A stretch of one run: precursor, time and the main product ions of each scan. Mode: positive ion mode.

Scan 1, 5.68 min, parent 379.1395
> 20 % | 185.0970, 206.1548, 227.1078, 273.1147, 287.1308, 301.1106, 315.1253, 315.1612, 319.1223, 333.1357, 347.1224, 361.1312, 361.1706, 379.1447

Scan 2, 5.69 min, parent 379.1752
> 20 % | 173.0968, 206.1548, 213.0925, 215.1073, 227.1077, 231.1016, 273.1138, 287.1299, 301.1090, 319.1212, 347.1218, 361.1305, 361.1682, 362.1628

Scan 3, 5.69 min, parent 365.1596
> 20 % | 185.0968, 199.1125, 215.1072, 227.1076, 241.1230, 259.1343, 287.1300, 301.1451, 329.1394, 333.1434, 334.1302, 347.1522, 347.2343, 348.1473

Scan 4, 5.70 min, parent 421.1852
> 20 % | 83.0502, 86.0974, 95.0501, 109.0656, 119.0863, 120.0816, 173.0967, 189.0913, 213.0921, 227.1080, 269.1171, 343.1186, 361.1299, 403.1340

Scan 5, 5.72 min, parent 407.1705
> 20 % | 83.0502, 95.0501, 109.0656, 119.0864, 173.0968, 199.1123, 227.1079, 241.1235, 269.1185, 283.1339, 329.1407, 343.1554, 375.1559, 389.1669

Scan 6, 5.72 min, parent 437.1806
> 20 % | 83.0502, 86.0974, 93.0708, 95.0501, 109.0656, 120.0816, 173.0964, 180.1025, 227.1075, 299.1291, 313.1087, 341.1399, 405.1699, 419.1805

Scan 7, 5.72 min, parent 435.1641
> 20 % | 83.0502, 86.0975, 95.0501, 107.0863, 109.0657, 119.0863, 241.1231, 269.1180, 311.1287, 357.1336, 375.1489, 403.1455, 417.1542, 435.1631

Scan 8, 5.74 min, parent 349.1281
> 20 % | 109.0656, 157.1017, 199.1124, 201.0916, 215.1075, 229.1229, 243.1028, 243.1388, 257.1186, 285.1496, 303.1246, 303.1608, 331.1569, 349.1331

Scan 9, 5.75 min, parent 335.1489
> 20 % | 120.0582, 157.0768, 157.1017, 173.0967, 187.1123, 215.1069, 229.0863, 229.1225, 243.1378, 257.1195, 271.1342, 289.1454, 303.1334, 317.1422

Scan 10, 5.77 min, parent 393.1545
> 20 % | 84.0818, 86.0974, 96.0817, 109.0657, 114.0921, 143.1184, 227.1076, 241.1232, 269.1191, 287.1302, 315.1252, 329.1407, 361.1386, 375.1451

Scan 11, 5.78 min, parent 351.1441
> 20 % | 157.1017, 173.0967, 185.0970, 217.1229, 227.1076, 231.1018, 245.1174, 273.1139, 287.1292, 291.1275, 305.1399, 319.1263, 320.1154, 333.1358

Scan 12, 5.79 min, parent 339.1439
> 20 % | 93.0708, 121.0654, 137.0603, 145.1017, 173.0967, 187.1125, 201.0914, 215.1074, 233.1175, 243.1025, 261.1118, 275.1289, 308.1140, 321.1385

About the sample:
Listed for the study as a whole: Synechococcus, environmental samples
MS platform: Q Exactive
Sample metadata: method: Pos mode, MS2
Title: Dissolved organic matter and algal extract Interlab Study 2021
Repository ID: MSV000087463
